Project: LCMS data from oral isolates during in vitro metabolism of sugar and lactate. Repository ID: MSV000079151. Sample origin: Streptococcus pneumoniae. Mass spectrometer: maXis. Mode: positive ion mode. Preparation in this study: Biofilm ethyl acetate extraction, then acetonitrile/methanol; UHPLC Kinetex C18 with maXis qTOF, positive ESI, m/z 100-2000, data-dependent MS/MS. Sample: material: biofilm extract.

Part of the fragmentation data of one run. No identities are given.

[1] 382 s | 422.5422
(420.2814, 76)
(417.0941, 64)
(413.9582, 61)
(407.2759, 60)
(406.2003, 69)
(397.1145, 78)
(386.0172, 71)
(381.1644, 63)
(380.2077, 64)
(378.0078, 69)
(377.0228, 100)
(376.0915, 84)
(365.1913, 59)
(357.2445, 60)
(355.1411, 62)
(351.0872, 74)
(349.1620, 63)
(334.2343, 70)
(302.0277, 64)
(272.1545, 60)
(267.1544, 82)
(265.1350, 68)
(264.0926, 59)
(263.0263, 64)
(253.9556, 63)
(246.0806, 64)
(229.0847, 70)
(223.0463, 59)
(220.0719, 71)
(219.1373, 85)
(207.1045, 57)
(197.0786, 60)
(151.0054, 57)
(146.0609, 65)
(134.9997, 79)

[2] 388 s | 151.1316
(151.1319, 24)
(149.1209, 3)
(143.8532, 2)
(142.0235, 2)
(137.1098, 5)
(136.1075, 6)
(135.1037, 100)
(134.8772, 2)
(134.0973, 48)
(134.0625, 3)
(133.0881, 4)
(132.0058, 3)
(124.0643, 2)
(123.1041, 4)
(122.0957, 4)
(122.0574, 4)
(122.0223, 3)
(120.0813, 18)
(117.0721, 3)
(115.0560, 4)
(114.9948, 4)
(107.0774, 4)
(94.0634, 3)
(93.0682, 5)

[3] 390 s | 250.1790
(250.1785, 100)
(244.1008, 8)
(243.0137, 14)
(239.0373, 12)
(233.1631, 12)
(233.1114, 10)
(233.0233, 9)
(232.9322, 12)
(226.0614, 17)
(223.1503, 9)
(221.0948, 14)
(211.1451, 12)
(207.1130, 12)
(206.0290, 10)
(205.9975, 11)
(204.0910, 17)
(203.0291, 24)
(201.0941, 11)
(199.0307, 15)
(186.9394, 10)
(184.9475, 9)
(175.9099, 13)
(174.0750, 12)
(168.9329, 12)
(166.1046, 12)
(147.1130, 13)
(143.0047, 14)
(139.9511, 13)
(139.0039, 12)
(131.9738, 16)
(131.0836, 11)
(121.0919, 7)
(117.0721, 14)
(112.9932, 13)
(110.0676, 9)
(103.0750, 12)

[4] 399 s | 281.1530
(281.1494, 100)
(279.1602, 14)
(279.1161, 10)
(271.1508, 8)
(264.2769, 11)
(255.1113, 14)
(252.1036, 9)
(251.1060, 9)
(247.0824, 12)
(242.0561, 9)
(241.1466, 10)
(237.9770, 11)
(237.0967, 9)
(233.0927, 10)
(229.0575, 11)
(225.1586, 8)
(213.0813, 9)
(205.1102, 10)
(198.0129, 13)
(196.1159, 11)
(193.0428, 10)
(191.0240, 10)
(190.0433, 13)
(185.0694, 9)
(184.9529, 10)
(181.1563, 11)
(180.0891, 9)
(179.0677, 13)
(172.8587, 10)
(170.0963, 8)
(169.0079, 14)
(167.9916, 11)
(164.9984, 11)
(150.1409, 11)
(123.0797, 12)
(111.1162, 9)

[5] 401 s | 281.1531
(281.1510, 100)
(279.1902, 14)
(279.0796, 8)
(275.0382, 8)
(265.2128, 7)
(253.1380, 13)
(241.0341, 12)
(239.0528, 9)
(237.1642, 12)
(233.1297, 12)
(228.1068, 10)
(223.0493, 10)
(219.0961, 9)
(219.0519, 8)
(219.0254, 11)
(215.0660, 9)
(214.0207, 6)
(213.1395, 11)
(211.1567, 11)
(209.9669, 9)
(209.0793, 12)
(202.0492, 6)
(201.0490, 11)
(199.1010, 8)
(197.1094, 7)
(195.0611, 12)
(192.0514, 7)
(191.0763, 14)
(181.0814, 9)
(173.0499, 12)
(171.9677, 9)
(167.1837, 10)
(166.9419, 8)
(139.1471, 8)
(117.0678, 15)
(98.9785, 15)

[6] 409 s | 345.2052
(343.3000, 100)
(343.2284, 75)
(343.1809, 59)
(343.0603, 57)
(327.1878, 48)
(323.0503, 63)
(313.2355, 59)
(305.2354, 57)
(305.0094, 70)
(304.0786, 51)
(298.1354, 62)
(297.0643, 51)
(291.0273, 89)
(284.2968, 53)
(283.9882, 94)
(269.0673, 61)
(258.9592, 73)
(258.1815, 56)
(258.0121, 54)
(252.1194, 68)
(251.0650, 73)
(250.9547, 74)
(250.0098, 72)
(241.0045, 54)
(220.0899, 75)
(213.0406, 57)
(212.9419, 72)
(210.2265, 65)
(203.0575, 84)
(201.1760, 74)
(195.0750, 70)
(180.0731, 96)
(151.9116, 57)
(140.9299, 70)
(111.0218, 68)
(105.0361, 62)

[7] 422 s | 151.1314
(151.1307, 17)
(147.0009, 2)
(137.0889, 3)
(136.9887, 3)
(136.1422, 3)
(136.1059, 15)
(135.1044, 100)
(134.0969, 23)
(132.0836, 3)
(128.9845, 3)
(122.0962, 3)
(120.0795, 12)
(109.0906, 2)
(107.0857, 3)
(106.0630, 5)
(96.0445, 2)
(93.0682, 3)

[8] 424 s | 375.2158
(375.2105, 36)
(373.2713, 31)
(373.2048, 22)
(363.1064, 16)
(363.0609, 16)
(357.2675, 40)
(356.2658, 22)
(356.0344, 16)
(355.2621, 100)
(354.0919, 16)
(349.0506, 14)
(348.9762, 18)
(294.1013, 16)
(289.0515, 15)
(287.9900, 18)
(273.1207, 17)
(270.0018, 15)
(254.2031, 15)
(248.9725, 17)
(242.0314, 17)
(227.1880, 16)
(227.0980, 14)
(215.1756, 15)
(213.1646, 28)
(211.1496, 23)
(199.1488, 26)
(185.1344, 16)
(171.9495, 14)
(163.0258, 15)
(157.0292, 14)
(149.0116, 14)
(145.0982, 15)
(132.0927, 17)
(130.9994, 25)
(122.0267, 14)
(111.0806, 17)

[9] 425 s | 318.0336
(316.1942, 12)
(301.2190, 10)
(297.1261, 12)
(292.1897, 11)
(284.0151, 10)
(281.1548, 10)
(275.1967, 12)
(271.2098, 11)
(270.1474, 42)
(270.0509, 10)
(256.1009, 11)
(250.0766, 11)
(249.0887, 11)
(239.1421, 12)
(237.0651, 11)
(237.0533, 13)
(236.0672, 15)
(231.1709, 10)
(221.0269, 13)
(217.0741, 14)
(215.1256, 14)
(214.9330, 14)
(204.1054, 11)
(188.0213, 13)
(187.1137, 15)
(185.1375, 13)
(180.1026, 13)
(177.1263, 14)
(173.1225, 12)
(172.1167, 100)
(169.0985, 12)
(166.9959, 10)
(157.1189, 10)
(135.1177, 10)
(131.0039, 15)
(116.0526, 32)

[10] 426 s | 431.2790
(431.2762, 100)
(429.2985, 7)
(429.2285, 14)
(429.1707, 9)
(419.1454, 6)
(410.7658, 6)
(410.1247, 9)
(402.2513, 7)
(373.2680, 8)
(372.8874, 8)
(371.9810, 5)
(368.0800, 6)
(361.9948, 8)
(355.2614, 6)
(327.2420, 7)
(325.1501, 7)
(306.9591, 5)
(304.1830, 6)
(293.9342, 5)
(293.1670, 6)
(285.2475, 7)
(276.0493, 5)
(267.1026, 6)
(260.9359, 7)
(249.9501, 7)
(242.0315, 6)
(237.0631, 9)
(191.9330, 8)
(182.9772, 7)
(176.9966, 9)
(176.1055, 7)
(174.1224, 8)
(173.0918, 6)
(172.1140, 8)
(143.9942, 6)
(110.0990, 8)

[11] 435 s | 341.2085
(341.2084, 100)
(339.2699, 9)
(339.1774, 12)
(331.2069, 11)
(329.0013, 8)
(322.9683, 7)
(320.1668, 12)
(316.0705, 6)
(315.1124, 7)
(305.2148, 15)
(297.3458, 6)
(296.2213, 7)
(295.2219, 9)
(293.2113, 6)
(274.0096, 8)
(267.1546, 10)
(256.2603, 10)
(254.1207, 9)
(254.0604, 7)
(249.0556, 11)
(248.0095, 9)
(242.9914, 9)
(235.1397, 5)
(226.1304, 10)
(223.1238, 8)
(202.9499, 9)
(196.9419, 6)
(190.9362, 10)
(184.9395, 9)
(184.0934, 8)
(163.0831, 10)
(162.0566, 10)
(156.1377, 10)
(141.0197, 11)
(136.0795, 15)
(129.0682, 11)

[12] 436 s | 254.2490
(254.2462, 100)
(252.1354, 13)
(250.9329, 7)
(239.1484, 14)
(233.0661, 13)
(228.0829, 14)
(223.2041, 12)
(222.9039, 8)
(221.9511, 14)
(220.0016, 7)
(215.0353, 9)
(214.8952, 7)
(212.0109, 8)
(211.9819, 10)
(200.1528, 11)
(197.1235, 11)
(195.0029, 14)
(194.0068, 14)
(192.1095, 9)
(190.1698, 11)
(188.9422, 7)
(185.1020, 9)
(181.0896, 13)
(179.9638, 5)
(179.0839, 11)
(169.1116, 13)
(155.0380, 8)
(145.0997, 9)
(143.0977, 12)
(141.0411, 11)
(136.0865, 11)
(135.1132, 14)
(129.0682, 12)
(110.9828, 14)
(107.0857, 10)
(100.0746, 14)

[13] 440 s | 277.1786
(277.1760, 100)
(275.1605, 7)
(261.1385, 7)
(260.1200, 9)
(254.0667, 9)
(251.0463, 7)
(249.9344, 8)
(248.9381, 7)
(236.1081, 9)
(233.1481, 8)
(233.1238, 9)
(232.9324, 12)
(229.0095, 11)
(224.0165, 9)
(217.1182, 7)
(215.1053, 13)
(214.1723, 9)
(214.0063, 9)
(212.9421, 9)
(211.0210, 9)
(207.0645, 7)
(198.9832, 8)
(198.0102, 9)
(189.0708, 7)
(188.9340, 7)
(160.9261, 11)
(155.0875, 11)
(153.0914, 9)
(149.0384, 12)
(146.0673, 9)
(144.0945, 10)
(128.0437, 10)
(120.0823, 7)
(118.9683, 11)
(102.0874, 7)
(85.9984, 8)

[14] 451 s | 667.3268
(667.3193, 14)
(664.3767, 12)
(664.1561, 12)
(652.3715, 10)
(644.6528, 13)
(622.0289, 28)
(620.1602, 10)
(617.7048, 13)
(616.1834, 10)
(605.1542, 11)
(599.7828, 10)
(579.2520, 13)
(574.2527, 11)
(544.2891, 15)
(540.0028, 11)
(526.0808, 12)
(523.5322, 10)
(516.0005, 14)
(461.2946, 10)
(453.2174, 12)
(432.1278, 11)
(420.1483, 11)
(388.9477, 12)
(326.0910, 11)
(324.0744, 14)
(309.1667, 10)
(306.9452, 10)
(294.1151, 11)
(293.1112, 25)
(292.1068, 100)
(266.1082, 11)
(265.1201, 34)
(264.1140, 52)
(235.1122, 10)
(178.0573, 12)
(134.9998, 12)

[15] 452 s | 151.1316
(151.1312, 24)
(149.1186, 4)
(148.1152, 3)
(136.1067, 7)
(135.1034, 100)
(134.0956, 38)
(133.0277, 2)
(132.0836, 3)
(132.0028, 4)
(123.0997, 2)
(121.0810, 2)
(120.0816, 23)
(119.0734, 2)
(118.0670, 2)
(108.0836, 3)
(108.0559, 2)
(106.0646, 3)
(105.0586, 2)

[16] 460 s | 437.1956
(437.1950, 100)
(435.2538, 7)
(435.1324, 9)
(416.9115, 7)
(395.1343, 9)
(390.1497, 9)
(390.0750, 7)
(357.1206, 8)
(356.1697, 7)
(350.1745, 11)
(347.8582, 9)
(336.2057, 8)
(327.2240, 8)
(325.9724, 10)
(324.0995, 9)
(317.0478, 8)
(313.9653, 9)
(313.1477, 9)
(299.8976, 9)
(275.1605, 8)
(261.0742, 11)
(258.0187, 8)
(249.0637, 7)
(245.7954, 8)
(238.9729, 9)
(235.1427, 8)
(224.9319, 8)
(213.0698, 9)
(201.8654, 8)
(150.0508, 10)
(136.0679, 10)
(135.0021, 18)
(125.0616, 11)
(124.0377, 8)
(120.0823, 7)
(105.0688, 11)

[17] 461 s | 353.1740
(353.1717, 100)
(336.0270, 5)
(335.1228, 7)
(330.9571, 7)
(327.1484, 5)
(324.1711, 5)
(317.2250, 5)
(315.2007, 7)
(309.2122, 6)
(306.0150, 7)
(299.1124, 6)
(297.1914, 8)
(296.0877, 6)
(291.0208, 8)
(290.9800, 9)
(289.1835, 7)
(288.0273, 5)
(285.1231, 5)
(285.0996, 5)
(282.0967, 5)
(279.0764, 8)
(275.1440, 8)
(271.1706, 6)
(267.0961, 5)
(260.9938, 8)
(248.1223, 7)
(244.2068, 6)
(240.8996, 5)
(231.2829, 5)
(222.1231, 7)
(204.9365, 7)
(197.0089, 8)
(189.1665, 5)
(175.1138, 6)
(172.9740, 6)
(107.0857, 6)

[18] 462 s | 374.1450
(374.1428, 100)
(372.1845, 13)
(371.9580, 10)
(371.6702, 12)
(364.2527, 12)
(356.9777, 14)
(355.1725, 13)
(354.1556, 13)
(353.9048, 12)
(348.0103, 13)
(341.0950, 13)
(331.0294, 12)
(317.0853, 14)
(316.1077, 20)
(313.9054, 12)
(285.1870, 11)
(253.0083, 11)
(250.1862, 11)
(249.8935, 11)
(245.0715, 16)
(244.0725, 22)
(230.1010, 12)
(222.0993, 12)
(202.0282, 20)
(177.0125, 15)
(175.0085, 12)
(172.1179, 13)
(138.0674, 22)
(126.9785, 11)
(121.0635, 13)
(115.0770, 12)
(110.1011, 10)

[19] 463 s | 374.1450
(374.1446, 100)
(358.0041, 12)
(356.9476, 13)
(355.2351, 11)
(352.1436, 12)
(351.0576, 12)
(331.1200, 12)
(323.7664, 11)
(316.1022, 26)
(313.1125, 14)
(311.9515, 11)
(310.2770, 11)
(302.9936, 12)
(297.9948, 12)
(285.1769, 11)
(280.9880, 15)
(277.2177, 12)
(273.9074, 11)
(252.0975, 14)
(247.0701, 13)
(244.0785, 21)
(219.9985, 13)
(210.9689, 16)
(202.0257, 35)
(184.0718, 27)
(167.9928, 11)
(165.0957, 11)
(164.0490, 11)
(163.0767, 11)
(156.1377, 12)
(153.0509, 11)
(143.0667, 11)
(138.0632, 44)
(135.0021, 11)
(134.1064, 14)
(120.9825, 12)

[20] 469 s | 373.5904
(371.1798, 28)
(360.0188, 35)
(355.0730, 30)
(353.0742, 31)
(352.9883, 34)
(347.0718, 33)
(346.0774, 100)
(338.9996, 33)
(337.0650, 50)
(319.7148, 39)
(315.0525, 27)
(313.0387, 31)
(302.0453, 30)
(300.1425, 28)
(272.0662, 34)
(246.9826, 38)
(243.9364, 33)
(221.1543, 28)

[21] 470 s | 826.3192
(824.3210, 4)
(808.2525, 5)
(782.2238, 6)
(782.0903, 5)
(738.1285, 5)
(736.1077, 5)
(730.1210, 4)
(689.8602, 10)
(673.1623, 7)
(657.3679, 5)
(653.1599, 4)
(648.4788, 5)
(648.4180, 5)
(646.1395, 5)
(634.1908, 5)
(629.9128, 4)
(618.1877, 20)
(617.1785, 29)
(616.1767, 100)
(615.1656, 4)
(614.1785, 5)
(558.1697, 7)
(557.1687, 12)
(524.0016, 5)
(496.3587, 5)
(496.1326, 4)
(488.9377, 4)
(473.5616, 5)
(472.4449, 6)
(460.5599, 6)
(452.3961, 5)
(412.0658, 7)
(388.4456, 4)
(250.1832, 4)
(233.1178, 6)
(205.0905, 6)

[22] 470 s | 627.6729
(626.0427, 9)
(624.1967, 9)
(624.0350, 16)
(622.0323, 9)
(617.1741, 23)
(616.2665, 9)
(616.1759, 100)
(614.1735, 18)
(610.2686, 9)
(603.1264, 10)
(598.1562, 9)
(594.1631, 13)
(579.1757, 9)
(576.6066, 12)
(557.1631, 11)
(552.5947, 9)
(539.9337, 11)
(524.7262, 12)
(523.1465, 9)
(521.2627, 11)
(521.1348, 16)
(501.9299, 9)
(498.1493, 10)
(492.5661, 11)
(475.4995, 9)
(459.0023, 11)
(404.1976, 10)
(386.1935, 15)
(345.2131, 10)
(339.2122, 10)
(328.1969, 10)
(281.1049, 8)
(272.2402, 10)
(248.1694, 8)
(243.0730, 10)
(210.1142, 8)

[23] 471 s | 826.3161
(795.6171, 8)
(742.0213, 6)
(739.4485, 6)
(739.3727, 9)
(731.9452, 6)
(699.0960, 10)
(663.6386, 8)
(663.1228, 9)
(658.4042, 7)
(635.1433, 7)
(634.1747, 9)
(619.1849, 10)
(618.1733, 12)
(617.2452, 6)
(617.1768, 40)
(616.1776, 100)
(615.2048, 8)
(615.0518, 6)
(614.1829, 8)
(600.5535, 8)
(567.9276, 6)
(561.2098, 6)
(557.1543, 13)
(538.7783, 6)
(496.5583, 9)
(493.3571, 6)
(460.7478, 7)
(453.1922, 7)
(444.2382, 7)
(337.1956, 9)
(281.0916, 8)
(244.1260, 7)
(228.9735, 8)
(224.1030, 6)
(222.1528, 9)
(107.9649, 7)

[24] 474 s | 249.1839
(249.1817, 100)
(245.1282, 13)
(231.1740, 6)
(231.0863, 11)
(230.1947, 10)
(200.0740, 13)
(193.9926, 6)
(185.9450, 7)
(184.9504, 6)
(180.0973, 14)
(179.9638, 13)
(176.9384, 16)
(166.9472, 11)
(160.0765, 7)
(158.9604, 14)
(158.0984, 15)
(153.0939, 12)
(143.9918, 12)
(135.0067, 12)
(131.0017, 16)
(126.9785, 18)

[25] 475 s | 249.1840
(232.9264, 69)
(231.0803, 90)
(229.0488, 68)
(220.1551, 75)
(213.0904, 76)
(206.0664, 100)
(190.0545, 70)
(183.0338, 55)
(181.9825, 77)
(158.9805, 80)
(158.0710, 35)
(139.0557, 97)
(133.0323, 73)
(130.9995, 69)
(123.9801, 63)
(110.0385, 80)
(100.9345, 77)

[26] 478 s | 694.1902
(686.1904, 13)
(660.1434, 18)
(653.1141, 12)
(646.6354, 11)
(646.1345, 17)
(635.6400, 11)
(634.1606, 17)
(626.3216, 17)
(618.1879, 19)
(617.1780, 36)
(616.6174, 14)
(616.1746, 100)
(615.2101, 14)
(614.1863, 19)
(607.6412, 16)
(607.5725, 14)
(603.5077, 17)
(591.5840, 14)
(569.6220, 11)
(566.1362, 12)
(562.8027, 16)
(557.1614, 29)
(556.7991, 11)
(527.1270, 12)
(498.1472, 11)
(495.1623, 11)
(491.7141, 14)
(463.1490, 11)
(461.2392, 12)
(389.8197, 11)
(360.2076, 12)
(341.2091, 11)
(332.0080, 14)
(285.2140, 15)
(265.1547, 11)
(172.9558, 15)

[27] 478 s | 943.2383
(939.2883, 5)
(903.8201, 7)
(898.2703, 6)
(889.9629, 7)
(877.7981, 5)
(866.7186, 7)
(841.7887, 6)
(825.1155, 5)
(772.4084, 5)
(770.0429, 5)
(755.0564, 5)
(749.4451, 5)
(739.1238, 6)
(709.0024, 6)
(708.5786, 7)
(703.0798, 6)
(673.1210, 7)
(662.1373, 6)
(644.0090, 8)
(638.1763, 5)
(634.1479, 5)
(620.1956, 5)
(618.1775, 9)
(617.1708, 30)
(616.1730, 100)
(615.1998, 5)
(614.1895, 10)
(613.0840, 5)
(612.5273, 6)
(575.2072, 6)
(559.1544, 6)
(458.1499, 5)
(324.2823, 6)
(323.2689, 5)
(321.1826, 5)
(277.1383, 6)

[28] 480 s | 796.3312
(757.4261, 7)
(705.9791, 6)
(701.1391, 7)
(700.5016, 5)
(700.1301, 10)
(690.1529, 5)
(679.0305, 5)
(678.1439, 5)
(673.1396, 5)
(655.6596, 5)
(648.0734, 6)
(645.1025, 7)
(636.1619, 5)
(626.2170, 5)
(619.1770, 5)
(618.1806, 16)
(617.5516, 5)
(617.1724, 91)
(616.3406, 7)
(616.1763, 100)
(614.1740, 13)
(612.1086, 5)
(585.2406, 6)
(558.1581, 12)
(557.1641, 18)
(526.3138, 6)
(525.7159, 5)
(471.2647, 7)
(463.9658, 6)
(437.1831, 6)
(427.7167, 6)
(426.1788, 6)
(375.0389, 6)
(277.1814, 7)
(227.1701, 5)
(211.1483, 7)

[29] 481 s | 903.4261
(903.4232, 6)
(846.0143, 6)
(832.7644, 5)
(794.1073, 6)
(729.1261, 5)
(725.1870, 6)
(711.0225, 5)
(676.5845, 5)
(663.0897, 6)
(658.1995, 6)
(639.0913, 7)
(619.2255, 7)
(618.1859, 10)
(617.1771, 33)
(616.1750, 100)
(616.0894, 5)
(615.1793, 6)
(614.1778, 9)
(589.1611, 5)
(588.2581, 5)
(571.2235, 5)
(565.2507, 5)
(563.2416, 6)
(557.1629, 8)
(550.7667, 6)
(522.7174, 6)
(514.1892, 6)
(456.2730, 6)
(453.1707, 5)
(451.1437, 8)
(439.1997, 6)
(437.1932, 15)
(300.1113, 7)
(279.0963, 5)
(245.1780, 5)
(233.0356, 7)

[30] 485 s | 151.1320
(151.1307, 37)
(149.0943, 3)
(148.1432, 4)
(148.1068, 3)
(146.0794, 3)
(137.1084, 4)
(137.0004, 2)
(136.9655, 2)
(136.1076, 11)
(135.1042, 100)
(134.9443, 2)
(134.0964, 40)
(132.0054, 5)
(122.0927, 6)
(120.0810, 20)
(118.0605, 2)
(117.9827, 3)
(108.0807, 2)
(107.0899, 3)
(106.0639, 6)
(105.0627, 3)
(92.0515, 3)

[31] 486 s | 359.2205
(359.2180, 100)
(357.2042, 3)
(351.1472, 3)
(348.0758, 4)
(341.1208, 3)
(335.0136, 4)
(328.7234, 3)
(323.0470, 5)
(320.0173, 4)
(319.1634, 3)
(316.9699, 3)
(316.8990, 3)
(314.0429, 3)
(313.2253, 3)
(306.0881, 4)
(301.1669, 4)
(299.2191, 3)
(297.1537, 3)
(294.9655, 3)
(289.9964, 3)
(288.9163, 3)
(287.0790, 4)
(275.1935, 3)
(271.0756, 3)
(270.2800, 3)
(266.0011, 4)
(253.0590, 3)
(252.0501, 4)
(248.0346, 3)
(239.0129, 3)
(215.1433, 4)
(213.0873, 4)
(211.9964, 5)
(167.1015, 3)
(109.1010, 3)
(97.9694, 3)

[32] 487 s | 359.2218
(359.2176, 100)
(357.2028, 15)
(356.1134, 2)
(355.0889, 2)
(352.6779, 4)
(341.2090, 2)
(340.9113, 2)
(339.1864, 2)
(338.6552, 2)
(332.1239, 3)
(330.2117, 4)
(325.1645, 3)
(319.9674, 2)
(315.0630, 2)
(311.1049, 2)
(310.0913, 2)
(308.0865, 2)
(307.0882, 3)
(303.2812, 3)
(303.1149, 3)
(297.2189, 2)
(283.1038, 3)
(279.2227, 2)
(277.8775, 3)
(247.1859, 2)
(229.0607, 2)
(214.0675, 3)
(201.0548, 2)
(200.1134, 4)
(198.1531, 3)
(187.1301, 2)
(179.0679, 4)
(165.0599, 2)
(156.0730, 3)
(134.0972, 3)

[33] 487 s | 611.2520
(611.2493, 49)
(608.0040, 12)
(598.1755, 10)
(594.2880, 11)
(585.5197, 9)
(558.1697, 9)
(557.1619, 69)
(556.1710, 27)
(555.3676, 11)
(555.1674, 100)
(542.5217, 10)
(540.2619, 13)
(496.1450, 24)
(495.1812, 17)
(477.1812, 15)
(476.1811, 20)
(463.1901, 9)
(460.2779, 13)
(440.1423, 13)
(389.4778, 11)
(383.1372, 10)
(361.1259, 11)
(325.1158, 9)
(313.1201, 23)
(306.0045, 11)
(299.1365, 18)
(297.1257, 10)
(278.0899, 10)
(271.1215, 9)
(251.1157, 12)
(244.1166, 12)
(240.1311, 14)
(238.1061, 11)
(212.1065, 10)
(208.0537, 10)
(207.7811, 13)

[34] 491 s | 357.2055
(357.2030, 100)
(355.2762, 6)
(355.1899, 16)
(345.0871, 8)
(341.2100, 8)
(339.2936, 6)
(338.2376, 9)
(338.2120, 8)
(330.0524, 6)
(326.1987, 7)
(323.1470, 8)
(315.1264, 6)
(314.1756, 7)
(314.1246, 12)
(301.1810, 7)
(297.1570, 8)
(269.0086, 6)
(264.9601, 7)
(255.1177, 8)
(255.0732, 6)
(247.1576, 8)
(244.9163, 6)
(231.9128, 6)
(222.0963, 6)
(213.0698, 6)
(205.0419, 9)
(187.0701, 6)
(185.0714, 7)
(177.1316, 6)
(177.0018, 7)
(167.0592, 9)
(161.0245, 8)
(142.9738, 6)
(138.0974, 8)
(130.9994, 6)

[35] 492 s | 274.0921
(274.0881, 51)
(272.2612, 9)
(272.2334, 15)
(272.1645, 8)
(268.9336, 8)
(259.9402, 9)
(255.1718, 8)
(234.1146, 10)
(233.1331, 10)
(231.0983, 9)
(229.1691, 11)
(226.1094, 10)
(225.1169, 9)
(211.9992, 11)
(195.1067, 17)
(191.9109, 9)
(189.0734, 8)
(186.9422, 8)
(179.1237, 9)
(178.1210, 8)
(174.1092, 8)
(172.1182, 10)
(160.1076, 11)
(158.9503, 8)
(143.9679, 8)
(141.1501, 18)
(140.1416, 31)
(139.1360, 100)
(138.1293, 19)
(137.0865, 14)
(135.9425, 8)
(124.1145, 11)
(110.0927, 11)
(109.0677, 9)
(108.0434, 8)
(96.0801, 27)

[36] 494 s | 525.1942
(473.5438, 2)
(450.1042, 2)
(431.4328, 2)
(385.4387, 2)
(374.0795, 3)
(357.2408, 2)
(316.1942, 2)
(309.0476, 2)
(293.1001, 2)
(277.0951, 2)
(276.0872, 5)
(275.0927, 20)
(274.0901, 100)
(251.1187, 2)
(178.1262, 2)
(172.1158, 7)
(167.0576, 2)
(160.1056, 2)
(153.0593, 2)
(141.1480, 4)
(140.1407, 15)
(139.1354, 36)
(138.1285, 3)
(135.0020, 2)
(127.0906, 3)
(96.0809, 6)

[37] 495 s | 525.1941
(523.2723, 2)
(522.2258, 3)
(443.4536, 3)
(425.2175, 2)
(349.1471, 2)
(339.2851, 3)
(336.8334, 2)
(315.1151, 2)
(280.1178, 2)
(277.0923, 3)
(276.8850, 2)
(276.0834, 10)
(275.0931, 19)
(274.0893, 100)
(273.9501, 3)
(271.1639, 3)
(245.0896, 2)
(243.0719, 4)
(222.1407, 3)
(222.0695, 2)
(214.9971, 3)
(209.1516, 3)
(195.0944, 2)
(172.1127, 5)
(161.1053, 3)
(156.1400, 3)
(153.0568, 2)
(150.0190, 3)
(144.9246, 3)
(141.1464, 2)
(140.1392, 11)
(139.1345, 25)
(138.1247, 5)
(111.1183, 3)
(110.0936, 3)
(96.0773, 3)

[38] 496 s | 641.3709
(641.3640, 100)
(639.3339, 9)
(611.3747, 11)
(605.1313, 9)
(557.1688, 8)
(554.3781, 10)
(547.1341, 10)
(545.7710, 9)
(531.4532, 8)
(515.0784, 8)
(505.9458, 11)
(486.2083, 9)
(485.3617, 8)
(483.3513, 12)
(480.8955, 12)
(466.3361, 13)
(465.3335, 23)
(423.6759, 13)
(399.2749, 8)
(387.2107, 9)
(380.9547, 8)
(375.1851, 10)
(362.2650, 10)
(336.2275, 11)
(324.1100, 10)
(309.1302, 8)
(276.3038, 10)
(253.0905, 9)
(244.1258, 8)
(217.0451, 11)
(211.9904, 10)
(207.9732, 10)
(202.0973, 9)
(199.0140, 9)
(168.1114, 12)
(116.0537, 10)

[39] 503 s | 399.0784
(399.0745, 100)
(397.2217, 11)
(393.9738, 16)
(391.0031, 11)
(389.0803, 10)
(378.4031, 10)
(377.0030, 11)
(375.1428, 10)
(371.0756, 15)
(369.0542, 12)
(368.0074, 18)
(353.0815, 10)
(342.1506, 13)
(338.9847, 11)
(336.2349, 10)
(336.1035, 11)
(327.1966, 10)
(319.0957, 12)
(279.1562, 10)
(253.0937, 10)
(233.0477, 13)
(222.1942, 14)
(219.0991, 11)
(216.0227, 11)
(215.0216, 16)
(180.9850, 11)
(179.0013, 23)
(160.9912, 28)
(155.0875, 11)
(154.9388, 10)
(150.0621, 10)
(150.0215, 14)
(149.0585, 53)
(131.0040, 10)
(105.0323, 10)
(98.9766, 10)

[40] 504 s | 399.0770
(399.0732, 100)
(389.0902, 17)
(375.9486, 15)
(370.1483, 17)
(366.9923, 14)
(358.1706, 14)
(357.2187, 15)
(352.1433, 15)
(349.9955, 14)
(341.1793, 16)
(337.1042, 29)
(334.0887, 18)
(332.9366, 16)
(328.9505, 16)
(324.2246, 16)
(313.9474, 13)
(294.9790, 17)
(286.9877, 19)
(280.9378, 13)
(277.9602, 13)
(248.0469, 17)
(245.0501, 13)
(235.1700, 14)
(216.0431, 13)
(215.0263, 15)
(208.1397, 13)
(201.1223, 14)
(198.1837, 14)
(197.0110, 14)
(184.0743, 14)
(180.9835, 14)
(178.9997, 41)
(160.9933, 43)
(153.0150, 14)
(146.0600, 13)
(105.0328, 19)
